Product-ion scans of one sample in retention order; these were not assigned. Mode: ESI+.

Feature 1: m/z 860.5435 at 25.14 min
175.984 310
295.130 333
307.258 318
343.128 999
412.181 349
432.289 318
440.665 395
483.164 318
488.346 457
515.401 387
615.700 333
774.465 372
825.126 403
860.548 651

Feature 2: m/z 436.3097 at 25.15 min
89.039 252
107.050 646
117.079 242
121.060 308
130.163 252
133.080 267
291.231 999
301.123 373
337.239 282
338.092 298
342.269 247
404.185 267
415.245 348
418.325 262

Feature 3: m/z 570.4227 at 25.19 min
95.078 133
109.098 102
149.023 181
227.191 102
267.061 112
287.079 135
315.246 138
355.252 118
359.273 118
551.399 121
553.384 999
554.394 143
558.420 95
570.417 532

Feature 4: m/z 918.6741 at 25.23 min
133.083 636
319.058 532
322.359 532
325.162 558
344.127 999
393.071 532
438.128 675
521.134 532
620.122 584
625.349 545
691.470 623
765.411 597
868.650 545
877.196 584

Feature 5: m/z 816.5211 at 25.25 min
117.085 48
301.158 52
310.203 59
343.128 41
354.240 52
378.127 49
384.297 57
401.286 39
478.340 40
485.179 39
677.293 41
683.421 97
799.534 53
816.515 999

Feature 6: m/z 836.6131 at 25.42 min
313.270 26
339.278 35
428.997 27
429.295 759
430.297 999
431.303 481
432.303 58
433.279 30
447.307 32
448.312 84
470.328 67
471.327 145
472.340 30
542.161 26

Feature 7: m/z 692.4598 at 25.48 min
103.035 204
121.063 56
291.245 44
335.254 67
371.294 95
423.301 103
549.283 46
551.510 175
552.510 50
675.432 166
676.435 79
677.425 35
690.496 63
692.456 999

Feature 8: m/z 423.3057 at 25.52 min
91.044 14
105.073 14
107.087 21
279.257 11
321.252 12
339.263 22
369.230 13
371.293 361
372.297 76
387.252 13
389.301 16
407.320 16
420.960 11
423.304 999

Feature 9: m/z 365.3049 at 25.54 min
107.115 87
109.094 145
117.084 407
260.162 504
277.218 999
287.249 301
295.211 621
296.228 514
308.116 339
345.216 398
346.323 301
349.285 310
350.294 563
363.197 582

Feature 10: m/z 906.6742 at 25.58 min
117.094 370
285.068 164
305.986 999
372.133 157
384.152 140
395.164 168
423.306 212
429.108 164
457.328 154
466.166 147
467.248 144
508.248 205
525.400 150
772.176 168

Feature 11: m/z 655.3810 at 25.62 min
157.123 15
331.237 34
343.121 20
371.218 14
407.229 15
408.326 15
423.307 18
465.314 15
620.502 22
639.467 58
641.473 29
653.372 76
653.716 15
655.381 999

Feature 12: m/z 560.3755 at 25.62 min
103.037 283
107.083 139
121.059 165
285.170 215
291.231 449
335.250 227
417.213 999
418.224 185
423.314 900
530.149 195
543.340 306
544.358 200
557.397 149
560.382 798

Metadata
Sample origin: Bacteria (unidentified marine isolate)
Acquired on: micrOTOF-Q II
Insecticidal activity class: B
Material: bacterial culture extract
Medium: A1 liquid medium
Method: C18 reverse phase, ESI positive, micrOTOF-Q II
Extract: ethyl acetate
Data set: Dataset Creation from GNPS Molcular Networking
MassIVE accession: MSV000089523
